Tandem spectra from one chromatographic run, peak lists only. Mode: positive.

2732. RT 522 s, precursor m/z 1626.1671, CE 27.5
M/Z;RA
146.9813;14
184.0740;100
199.1201;9
313.6592;9
629.2963;11
645.4908;37
671.5075;16
673.5153;11
695.0544;10
701.5630;11

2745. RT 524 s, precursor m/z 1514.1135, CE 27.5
M/Z;RA
125.0002;3
184.0740;100

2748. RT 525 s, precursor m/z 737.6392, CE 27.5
M/Z;RA
86.0967;4
184.0740;100

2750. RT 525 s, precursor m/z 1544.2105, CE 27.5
M/Z;RA
146.9821;12
184.0740;100
577.5707;12
578.5718;7
621.4885;11
701.5540;9
702.5640;8
703.5610;6
754.5523;6
1260.2776;7

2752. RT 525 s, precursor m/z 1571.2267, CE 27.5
M/Z;RA
146.9819;16
184.0742;100
571.4729;10
577.5704;10
621.4911;24
622.4918;11
745.4855;12
802.7413;9
804.5578;9
818.9378;8

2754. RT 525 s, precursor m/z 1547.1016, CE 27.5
M/Z;RA
146.9815;7
184.0739;100
185.0770;6
572.4845;3
577.5705;3
621.4909;6
747.2570;4
804.5663;3
936.4772;3
1239.8785;3

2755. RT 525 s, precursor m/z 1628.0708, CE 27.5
M/Z;RA
146.9818;29
184.0736;51
379.2068;13
403.6857;13
504.0622;14
621.3829;23
621.4824;100
745.4869;25
804.5522;23
1068.8534;17

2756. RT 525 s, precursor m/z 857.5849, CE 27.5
M/Z;RA
76.8927;12
86.0967;18
91.9495;37
91.9547;18
121.9269;11
134.0018;11
146.9825;26
184.0740;100
363.2596;16
568.7522;13

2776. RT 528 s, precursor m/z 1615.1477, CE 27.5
M/Z;RA
125.0007;3
184.0740;100
185.0780;5

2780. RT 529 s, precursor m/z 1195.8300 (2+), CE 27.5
M/Z;RA
313.2752;3
599.5081;10
621.4874;100
622.4902;30
745.4802;44
746.4841;15
777.7045;3
804.5538;47
805.5567;13
1906.8833;4

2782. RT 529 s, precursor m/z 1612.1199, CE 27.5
M/Z;RA
146.9815;24
184.0737;100
265.2509;21
565.3071;22
621.4921;38
647.5066;53
745.4825;31
804.5625;32
1116.5698;28
1226.3719;24

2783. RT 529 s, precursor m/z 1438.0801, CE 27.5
M/Z;RA
125.0445;10
184.0739;100
597.6630;13
942.1621;14

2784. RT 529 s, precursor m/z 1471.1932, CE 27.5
M/Z;RA
184.0735;100
346.1314;13
483.0691;13
507.6809;15
714.4458;14
754.3546;14
767.2020;14
821.0593;15
902.0493;14
1082.0697;16

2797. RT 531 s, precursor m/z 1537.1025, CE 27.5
M/Z;RA
146.9826;23
184.0741;100
235.6196;6
390.0530;6
571.4755;12
594.4673;7
621.4838;22
622.4890;14
755.5359;7
1471.9796;7

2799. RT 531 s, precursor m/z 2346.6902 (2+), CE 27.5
M/Z;RA
621.4885;8
622.4923;7
745.4800;9
782.5720;100
783.5741;23
796.5874;6
804.5534;17
805.5563;8
1564.1324;21
1565.1272;9

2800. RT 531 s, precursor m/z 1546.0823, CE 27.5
M/Z;RA
125.0004;3
184.0741;100
782.5696;4

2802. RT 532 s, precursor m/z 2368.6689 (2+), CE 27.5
M/Z;RA
599.5032;6
621.4877;88
622.4913;21
745.4811;62
746.4822;14
782.5734;4
804.5536;100
805.5556;22
1586.1240;9
1587.1266;7

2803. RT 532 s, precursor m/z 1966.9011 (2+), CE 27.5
M/Z;RA
599.5066;7
621.4873;100
622.4908;30
745.4809;73
746.4839;23
782.5717;38
783.5744;14
796.5821;6
804.5541;99
805.5575;34

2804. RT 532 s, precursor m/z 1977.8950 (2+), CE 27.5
M/Z;RA
313.2744;5
599.5002;6
621.4875;100
622.4904;28
745.4805;61
746.4838;18
804.5541;90
805.5575;30
806.5641;3
1587.1299;4

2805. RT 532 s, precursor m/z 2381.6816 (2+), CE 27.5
M/Z;RA
621.4879;82
622.4850;21
647.5063;14
745.4810;59
746.4806;18
771.4965;10
804.5540;100
805.5568;27
830.5717;18
1587.1057;7

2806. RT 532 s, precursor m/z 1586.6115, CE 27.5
M/Z;RA
146.9823;22
313.2751;6
489.2392;3
599.5058;8
621.4874;100
622.4915;13
745.4809;34
746.4820;6
804.5554;24
805.5577;4

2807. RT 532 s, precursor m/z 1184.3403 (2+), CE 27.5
M/Z;RA
184.0740;100
621.4886;35
622.4902;24
689.2521;12
745.4807;22
782.5762;15
804.5626;18
1598.4935;12
1750.1886;12
1752.0959;12

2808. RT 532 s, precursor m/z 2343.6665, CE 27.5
M/Z;RA
184.0738;100
198.0891;7
621.4871;65
622.4932;8
745.4796;25
746.4892;11
754.5403;8
782.5789;7
804.5493;28
805.5602;13

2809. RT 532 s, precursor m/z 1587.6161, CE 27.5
M/Z;RA
146.9822;35
184.0739;37
313.2749;9
599.5060;9
621.4872;100
622.4913;74
745.4796;34
746.4836;30
804.5539;22
805.5567;21

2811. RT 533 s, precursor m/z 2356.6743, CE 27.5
M/Z;RA
184.0741;100
185.0778;5
198.0894;7
621.4877;47
622.4908;9
745.4803;18
782.5715;8
783.5798;4
804.5535;24
805.5624;6

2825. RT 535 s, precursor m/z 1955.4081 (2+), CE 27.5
M/Z;RA
599.5061;6
621.4869;25
622.4919;10
745.4815;15
746.4853;7
782.5716;100
783.5746;20
804.5560;23
805.5590;10
1564.1323;21

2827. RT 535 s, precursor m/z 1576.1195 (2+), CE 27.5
M/Z;RA
526.3302;15
599.5095;9
621.4865;100
622.4918;43
745.4802;55
746.4820;22
782.5735;32
783.5712;15
804.5552;68
805.5566;31

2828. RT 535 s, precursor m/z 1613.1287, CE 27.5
M/Z;RA
146.9824;60
184.0740;25
621.4877;100
622.4887;71
647.5043;94
648.5073;60
745.4790;37
771.4960;38
772.4982;25
830.5673;28

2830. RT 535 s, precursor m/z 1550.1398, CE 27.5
M/Z;RA
124.9996;4
184.0740;100
185.0779;5

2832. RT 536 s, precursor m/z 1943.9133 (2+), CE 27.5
M/Z;RA
622.4933;16
758.5754;17
782.5714;100
783.5811;33
804.5502;17
805.5519;17
1149.9980;15
1165.0449;15
1564.1411;23
2705.0154;17

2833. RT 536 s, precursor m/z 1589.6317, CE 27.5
M/Z;RA
184.0740;100

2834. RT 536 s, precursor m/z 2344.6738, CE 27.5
M/Z;RA
184.0742;100
198.0896;8
571.4720;11
621.4888;75
622.4908;25
647.5099;8
745.4741;27
746.4880;11
804.5532;25
805.5579;10

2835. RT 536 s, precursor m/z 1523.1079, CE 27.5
M/Z;RA
125.0005;5
184.0740;100

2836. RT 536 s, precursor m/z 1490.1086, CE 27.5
M/Z;RA
184.0739;100
185.0767;4
254.1787;3
501.9096;3

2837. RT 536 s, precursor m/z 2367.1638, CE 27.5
M/Z;RA
184.0740;100
185.0765;7
198.0886;9
478.3325;9
526.3358;7
621.4861;24
745.4808;12
802.0439;7
804.5554;9
805.5641;6

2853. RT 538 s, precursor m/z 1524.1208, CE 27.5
M/Z;RA
125.0003;3
184.0740;100

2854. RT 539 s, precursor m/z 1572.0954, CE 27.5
M/Z;RA
124.9998;3
184.0740;100
647.5027;9
771.4945;3
782.5704;4

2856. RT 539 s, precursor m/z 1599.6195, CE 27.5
M/Z;RA
146.9824;14
184.0740;100
185.0764;5
599.5103;5
621.4872;54
622.4949;11
647.5049;22
745.4797;21
804.5488;15
830.5715;5

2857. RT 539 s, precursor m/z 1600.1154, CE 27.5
M/Z;RA
146.9822;36
184.0740;100
621.4875;97
622.4917;33
647.5028;38
648.5085;15
745.4803;34
771.4968;17
804.5560;30
805.5637;10

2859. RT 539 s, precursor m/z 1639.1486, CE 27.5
M/Z;RA
146.9822;34
184.0741;15
625.5252;7
647.5033;100
648.5070;60
771.4999;27
772.5017;20
830.5663;20
831.5731;12
1615.5159;7

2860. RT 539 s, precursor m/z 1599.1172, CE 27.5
M/Z;RA
146.9818;9
184.0740;100
185.0771;5
507.5560;4
621.4869;30
622.4963;4
647.5048;8
745.4838;10
804.5519;9
869.6584;4

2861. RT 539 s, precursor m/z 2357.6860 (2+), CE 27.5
M/Z;RA
597.4893;21
621.4869;100
622.4912;30
647.5032;31
745.4822;71
746.4900;20
771.5003;23
780.5540;27
804.5544;96
805.5611;31

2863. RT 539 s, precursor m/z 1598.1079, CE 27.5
M/Z;RA
125.0001;4
184.0741;100
222.9775;3
364.9937;3
518.0696;4
715.3585;4
808.5906;5
832.9852;4

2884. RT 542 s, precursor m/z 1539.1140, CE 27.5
M/Z;RA
146.9823;50
184.0740;100
575.5042;13
576.5083;8
597.4879;50
598.4905;26
721.4813;25
722.4843;15
780.5527;22
781.5596;16

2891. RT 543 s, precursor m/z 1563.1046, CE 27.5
M/Z;RA
146.9818;15
184.0740;100
575.5086;6
597.4919;23
598.4885;6
621.4924;16
622.4937;11
745.4885;6
780.5537;8
781.5645;6

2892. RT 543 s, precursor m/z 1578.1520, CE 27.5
M/Z;RA
184.0740;100
198.0896;3
424.5093;3
647.3906;3
1500.1138;4

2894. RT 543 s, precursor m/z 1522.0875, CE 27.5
M/Z;RA
125.0006;5
184.0740;100
185.0775;23
186.0783;14

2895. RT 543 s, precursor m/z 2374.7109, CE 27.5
M/Z;RA
173.1241;8
180.6539;7
184.0740;100
242.4571;8
243.6037;7
265.4626;9
321.3612;10
914.2318;12
1569.9078;16

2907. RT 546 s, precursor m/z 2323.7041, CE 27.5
M/Z;RA
184.0739;100
198.0894;8
597.4892;24
598.4905;17
721.4803;20
722.4849;10
758.5747;6
780.5596;18
781.5571;14
782.5627;6

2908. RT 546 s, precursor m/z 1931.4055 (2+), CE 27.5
M/Z;RA
575.5091;16
597.4881;78
598.4924;30
721.4787;63
722.4852;27
747.4995;10
758.5731;25
780.5548;100
781.5566;42
782.5663;14

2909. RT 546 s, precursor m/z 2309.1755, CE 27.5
M/Z;RA
184.0740;100
185.0775;9
198.0897;12
575.5084;11
597.4875;61
598.4916;18
721.4786;47
722.4828;20
780.5539;53
781.5599;18

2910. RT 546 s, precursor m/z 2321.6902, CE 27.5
M/Z;RA
184.0740;88
198.0895;19
575.5062;26
597.4886;100
598.4940;21
647.5018;15
721.4806;70
722.4880;22
780.5536;73
781.5598;24

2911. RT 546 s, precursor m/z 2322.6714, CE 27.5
M/Z;RA
184.0740;100
198.0890;21
575.5074;28
597.4869;98
598.4903;34
647.5038;17
721.4797;58
722.4781;30
780.5566;70
781.5594;34

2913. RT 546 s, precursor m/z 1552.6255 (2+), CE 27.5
M/Z;RA
575.5062;29
597.4872;76
598.4920;23
647.5048;27
721.4783;76
722.4908;32
758.5693;19
780.5529;100
781.5607;24
830.5742;18

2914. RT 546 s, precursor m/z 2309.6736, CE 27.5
M/Z;RA
184.0739;99
198.0891;19
575.5016;24
597.4875;100
598.4908;27
621.4893;16
721.4796;60
722.4877;29
780.5525;78
781.5614;20

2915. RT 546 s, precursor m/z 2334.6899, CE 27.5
M/Z;RA
184.0737;100
261.8708;22
309.6552;25
451.6823;26
597.4919;73
776.1046;31
780.5618;90
841.4846;33
843.6534;28
928.4879;30

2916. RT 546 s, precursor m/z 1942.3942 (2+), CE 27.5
M/Z;RA
597.4854;42
598.4924;14
647.5061;20
721.4805;44
771.5010;13
780.5555;100
781.5609;23
830.5661;17
1516.1401;14
2908.4585;13

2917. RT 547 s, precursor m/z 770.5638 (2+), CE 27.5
M/Z;RA
125.0001;3
184.0739;100

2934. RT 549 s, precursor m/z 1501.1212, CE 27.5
M/Z;RA
111.9770;4
115.2006;4
116.2716;4
125.0001;4
169.7797;4
184.0739;100
185.0773;5
214.9276;4
229.1314;5
344.0639;4

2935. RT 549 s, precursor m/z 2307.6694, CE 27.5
M/Z;RA
184.0738;100
198.0896;55
478.3326;45
479.3357;23
502.3261;65
575.5048;35
597.4815;57
721.4837;34
780.5565;29
1169.8522;22

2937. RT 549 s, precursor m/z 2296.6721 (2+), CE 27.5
M/Z;RA
575.5048;12
597.4872;57
598.4907;12
721.4805;58
722.4835;12
772.5874;4
780.5540;100
781.5565;24
1538.1204;7
1539.1088;5

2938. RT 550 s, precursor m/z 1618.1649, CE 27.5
M/Z;RA
184.0739;100
185.0768;6
380.9726;3
387.1519;4
572.4402;4
954.4920;5
955.8376;4

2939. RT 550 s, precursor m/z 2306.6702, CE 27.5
M/Z;RA
184.0743;100
198.0894;44
478.3311;59
502.3312;68
597.4881;57
598.4899;38
721.4796;37
722.4835;32
780.5599;48
1156.8409;25

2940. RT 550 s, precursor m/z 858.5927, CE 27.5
M/Z;RA
86.0968;6
91.9521;18
184.0741;100

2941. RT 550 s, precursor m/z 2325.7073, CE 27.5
M/Z;RA
184.0739;100
198.0896;8
597.4872;13
598.4923;13
623.5104;10
624.5053;8
721.4846;12
758.5746;7
780.5575;9
781.5648;9

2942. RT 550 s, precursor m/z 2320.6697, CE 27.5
M/Z;RA
184.0742;74
198.0895;48
502.3325;67
575.5105;44
597.4859;100
598.4955;22
621.4915;51
721.4875;63
780.5480;96
1532.6648;24

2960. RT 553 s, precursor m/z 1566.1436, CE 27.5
M/Z;RA
184.0740;100

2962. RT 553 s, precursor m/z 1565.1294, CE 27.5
M/Z;RA
146.9823;54
184.0740;100
597.4874;38
598.4913;20
623.5029;43
624.5067;23
721.4805;21
747.4976;18
780.5549;19
806.5703;17

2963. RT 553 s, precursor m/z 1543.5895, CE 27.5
M/Z;RA
125.0002;4
184.0739;100
185.0774;7

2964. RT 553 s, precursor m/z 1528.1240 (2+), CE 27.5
M/Z;RA
478.3320;34
502.3312;73
597.4872;80
598.4939;31
721.4789;53
758.5704;55
780.5524;100
781.5542;44
1148.8373;37
1528.1205;34

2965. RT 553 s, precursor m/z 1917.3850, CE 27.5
M/Z;RA
146.9823;38
184.0740;7
198.0898;9
575.5043;28
597.4876;100
598.4894;14
721.4800;64
722.4835;11
780.5545;66
781.5604;14

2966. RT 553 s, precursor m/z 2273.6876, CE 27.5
M/Z;RA
184.0740;100
758.5754;11

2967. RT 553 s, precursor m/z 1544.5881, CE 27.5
M/Z;RA
125.0003;3
184.0740;100
185.0775;12

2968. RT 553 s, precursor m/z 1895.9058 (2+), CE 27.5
M/Z;RA
507.5532;15
758.5746;100
759.5792;35
862.4590;12
1307.7273;14
1516.1237;15
1517.1392;18
1602.5027;16
1730.0414;13
1933.8453;13

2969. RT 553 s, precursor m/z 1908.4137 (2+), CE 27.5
M/Z;RA
597.4905;30
721.4802;27
722.4829;16
758.5721;100
759.5787;23
780.5546;46
781.5558;21
782.5609;14
784.5895;16
1516.1436;17

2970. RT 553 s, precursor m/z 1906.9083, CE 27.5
M/Z;RA
146.9823;13
184.0740;100
198.0901;6
502.3314;7
575.5065;8
597.4875;24
721.4756;15
722.4883;7
780.5607;17
781.5614;11

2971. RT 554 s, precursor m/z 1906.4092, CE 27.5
M/Z;RA
146.9817;12
184.0739;100
198.0894;9
502.3286;9
507.4044;6
507.4690;7
597.4886;28
598.4887;7
721.4837;13
780.5565;22

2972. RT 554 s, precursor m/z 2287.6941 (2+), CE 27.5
M/Z;RA
597.4886;48
721.4822;47
722.4727;23
758.5717;100
759.5806;34
780.5522;83
781.5574;50
1517.1342;17
1774.4672;18
2951.9819;18

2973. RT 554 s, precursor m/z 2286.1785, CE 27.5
M/Z;RA
184.0738;100
198.0894;7
597.4907;22
598.4880;8
702.4690;6
721.4901;9
758.5707;8
780.5568;23
781.5582;12
1169.7471;7

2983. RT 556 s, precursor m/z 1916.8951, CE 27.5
M/Z;RA
146.9819;43
184.0737;65
198.0904;15
502.3311;15
575.5061;29
597.4854;100
623.5079;16
721.4831;52
780.5558;89
781.5638;14

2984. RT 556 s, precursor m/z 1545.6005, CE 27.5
M/Z;RA
125.0002;3
184.0740;100
185.0774;17
186.0782;6

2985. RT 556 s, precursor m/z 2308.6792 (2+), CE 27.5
M/Z;RA
575.5040;15
597.4871;63
598.4899;21
623.5021;16
721.4803;56
722.4849;22
747.4948;11
780.5541;100
781.5571;43
806.5693;21

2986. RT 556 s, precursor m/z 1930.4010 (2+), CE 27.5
M/Z;RA
575.5042;15
597.4874;76
598.4900;16
623.5033;16
721.4807;57
722.4816;12
747.4964;17
780.5546;100
781.5579;22
806.5701;24

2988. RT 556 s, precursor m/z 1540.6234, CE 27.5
M/Z;RA
125.0002;3
146.9823;6
184.0740;100
597.4870;4
598.4908;3

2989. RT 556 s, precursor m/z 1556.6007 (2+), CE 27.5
M/Z;RA
478.3316;33
502.3294;100
503.3371;21
504.3456;21
597.4899;29
623.5061;26
780.5496;33
806.5717;21
1177.3298;41
1177.8268;34

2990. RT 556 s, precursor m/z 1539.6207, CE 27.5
M/Z;RA
146.9822;46
184.0739;100
575.5062;10
576.5099;8
597.4875;41
598.4904;29
721.4802;18
722.4830;16
780.5538;16
781.5586;13

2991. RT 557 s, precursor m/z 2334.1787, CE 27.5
M/Z;RA
184.0740;100
198.0896;34
502.3340;28
575.5079;23
597.4863;86
598.4916;22
623.5021;50
721.4789;53
780.5546;59
806.5690;37

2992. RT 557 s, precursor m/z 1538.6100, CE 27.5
M/Z;RA
146.9823;66
184.0742;8
198.0899;7
575.5055;28
597.4872;100
598.4877;8
721.4805;50
722.4849;5
780.5536;44
781.5547;5

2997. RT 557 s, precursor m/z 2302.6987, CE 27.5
M/Z;RA
184.0740;100
185.0777;8
198.0889;3
597.4907;5
721.4794;3
758.5724;3
759.5857;4
780.5599;4

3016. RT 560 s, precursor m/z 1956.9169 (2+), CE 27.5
M/Z;RA
597.4876;56
623.5029;83
624.5064;22
721.4800;48
747.4966;67
748.4983;19
780.5545;72
781.5574;27
806.5700;100
807.5735;31

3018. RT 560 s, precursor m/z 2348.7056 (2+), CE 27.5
M/Z;RA
597.4870;36
623.5035;63
624.5092;17
721.4803;35
747.4954;54
748.5010;14
780.5549;64
781.5580;20
806.5700;100
807.5726;29

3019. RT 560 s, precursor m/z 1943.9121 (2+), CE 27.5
M/Z;RA
597.4872;80
598.4903;24
623.5031;53
721.4798;68
722.4852;21
747.4957;42
780.5540;100
781.5568;34
806.5704;72
807.5743;24

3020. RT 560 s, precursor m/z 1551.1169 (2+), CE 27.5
M/Z;RA
575.5093;25
597.4886;78
623.5051;41
721.4827;64
747.4987;20
780.5521;100
781.5637;16
784.5900;82
785.5898;69
806.5732;41

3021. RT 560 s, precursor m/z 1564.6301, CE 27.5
M/Z;RA
146.9823;100
184.0740;32
575.5063;25
597.4875;91
601.5214;22
623.5032;96
721.4800;49
747.4958;47
780.5548;43
806.5702;40

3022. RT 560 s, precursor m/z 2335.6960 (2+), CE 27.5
M/Z;RA
575.5063;16
597.4882;69
598.4946;16
623.5039;65
721.4808;59
747.4987;50
780.5535;97
781.5557;29
806.5695;100
807.5750;31

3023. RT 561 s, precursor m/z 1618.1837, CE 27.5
M/Z;RA
124.9997;3
184.0740;100
185.0775;6

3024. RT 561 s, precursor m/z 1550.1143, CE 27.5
M/Z;RA
184.0740;100
784.5889;4

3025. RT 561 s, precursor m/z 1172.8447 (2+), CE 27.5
M/Z;RA
575.5060;27
597.4881;100
598.4902;32
623.5018;60
721.4808;67
722.4851;23
747.4943;40
780.5551;90
781.5593;30
806.5695;45

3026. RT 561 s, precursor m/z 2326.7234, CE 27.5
M/Z;RA
184.0740;100
597.4875;12
623.5008;11
721.4833;9
722.4883;6
747.4994;6
780.5504;10
781.5530;9
784.5877;7
806.5699;6

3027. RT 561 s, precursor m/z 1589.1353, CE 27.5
M/Z;RA
146.9825;100
184.0739;61
597.4875;36
601.5224;32
621.4911;45
623.5033;85
647.5034;37
747.4969;36
780.5604;26
806.5728;38

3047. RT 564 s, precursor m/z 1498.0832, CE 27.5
M/Z;RA
184.0740;100
185.0780;5

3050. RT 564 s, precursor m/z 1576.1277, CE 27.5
M/Z;RA
146.9821;32
184.0740;100
597.4916;21
623.5069;19
624.5092;11
721.4884;17
747.5021;10
779.3536;7
780.5565;11
806.5766;14

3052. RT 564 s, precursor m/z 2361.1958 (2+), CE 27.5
M/Z;RA
597.4957;27
623.5031;63
624.5121;32
721.4880;35
747.4954;53
748.5056;23
780.5580;67
781.5673;29
806.5692;100
807.5703;51

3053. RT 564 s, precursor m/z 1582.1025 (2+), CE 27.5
M/Z;RA
507.5080;29
597.4881;56
623.5013;100
624.5061;50
721.4811;39
747.4936;60
748.5049;42
780.5590;42
806.5697;93
807.5763;46

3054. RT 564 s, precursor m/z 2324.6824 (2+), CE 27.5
M/Z;RA
597.4899;60
598.4919;31
623.5051;30
721.4788;55
722.4867;31
747.4957;15
780.5551;100
781.5538;47
806.5662;40
807.5737;24

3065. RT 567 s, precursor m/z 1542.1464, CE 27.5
M/Z;RA
125.0003;3
184.0739;100

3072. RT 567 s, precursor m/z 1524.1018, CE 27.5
M/Z;RA
124.9999;3
184.0740;100
185.0774;5

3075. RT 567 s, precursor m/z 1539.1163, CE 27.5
M/Z;RA
146.9822;21
184.0739;100
185.0777;11
575.5075;5
597.4882;21
598.4905;15
721.4812;12
722.4804;7
780.5546;8
781.5560;7

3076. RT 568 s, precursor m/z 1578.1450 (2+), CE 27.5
M/Z;RA
597.4857;58
598.4886;28
623.5010;100
624.5063;58
721.4812;36
747.4944;73
780.5555;48
781.5584;37
806.5695;97
807.5710;37

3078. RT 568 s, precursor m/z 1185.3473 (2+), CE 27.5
M/Z;RA
575.5072;20
597.4880;63
601.5230;20
623.5018;100
624.5025;26
721.4783;40
747.4946;55
780.5562;46
806.5704;64
807.5644;25

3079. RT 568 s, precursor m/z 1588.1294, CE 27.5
M/Z;RA
146.9822;86
184.0738;100
597.4847;61
621.4910;33
623.5023;61
647.5038;62
721.4822;26
747.4956;26
771.4977;29
780.5565;29

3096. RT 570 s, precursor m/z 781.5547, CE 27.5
M/Z;RA
86.0967;31
87.1004;4
146.9823;100
147.9863;7
184.0740;66
576.5097;21
597.4855;6
598.4919;44
722.4833;9
781.5635;4

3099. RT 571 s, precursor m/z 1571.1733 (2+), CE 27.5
M/Z;RA
592.5315;72
623.5053;36
635.5064;32
647.5062;26
716.5308;48
771.5021;26
775.5995;100
806.5762;31
818.5752;24
830.5828;24

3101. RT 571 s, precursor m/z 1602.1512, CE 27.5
M/Z;RA
146.9824;19
184.0740;100
185.0771;8
597.4857;9
623.5008;7
647.5038;14
648.5078;6
716.5195;5
721.4827;8
868.0681;5

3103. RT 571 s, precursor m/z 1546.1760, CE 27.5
M/Z;RA
146.9818;7
184.0740;100
185.0777;8
198.0891;3
592.5322;6
647.5058;7
716.5303;5
775.5972;4

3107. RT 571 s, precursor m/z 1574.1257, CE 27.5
M/Z;RA
146.9826;12
184.0740;100
592.5331;8
597.4941;4
623.5042;6
647.5016;6
648.5054;4
716.5287;4
721.4790;4
771.4952;4

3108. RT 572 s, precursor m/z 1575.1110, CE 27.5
M/Z;RA
125.0002;3
146.9824;15
184.0740;100
185.0771;5
198.0897;4
592.5320;6
623.5057;5
647.5024;8
806.5648;3
809.5955;3

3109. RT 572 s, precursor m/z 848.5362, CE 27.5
M/Z;RA
86.0967;18
91.9515;44
146.9828;33
184.0739;100
185.0774;17
245.9658;10
314.9059;10
472.2141;14
597.4875;27
721.4803;14

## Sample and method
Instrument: Thermo Q Exactive Orbitrap
Study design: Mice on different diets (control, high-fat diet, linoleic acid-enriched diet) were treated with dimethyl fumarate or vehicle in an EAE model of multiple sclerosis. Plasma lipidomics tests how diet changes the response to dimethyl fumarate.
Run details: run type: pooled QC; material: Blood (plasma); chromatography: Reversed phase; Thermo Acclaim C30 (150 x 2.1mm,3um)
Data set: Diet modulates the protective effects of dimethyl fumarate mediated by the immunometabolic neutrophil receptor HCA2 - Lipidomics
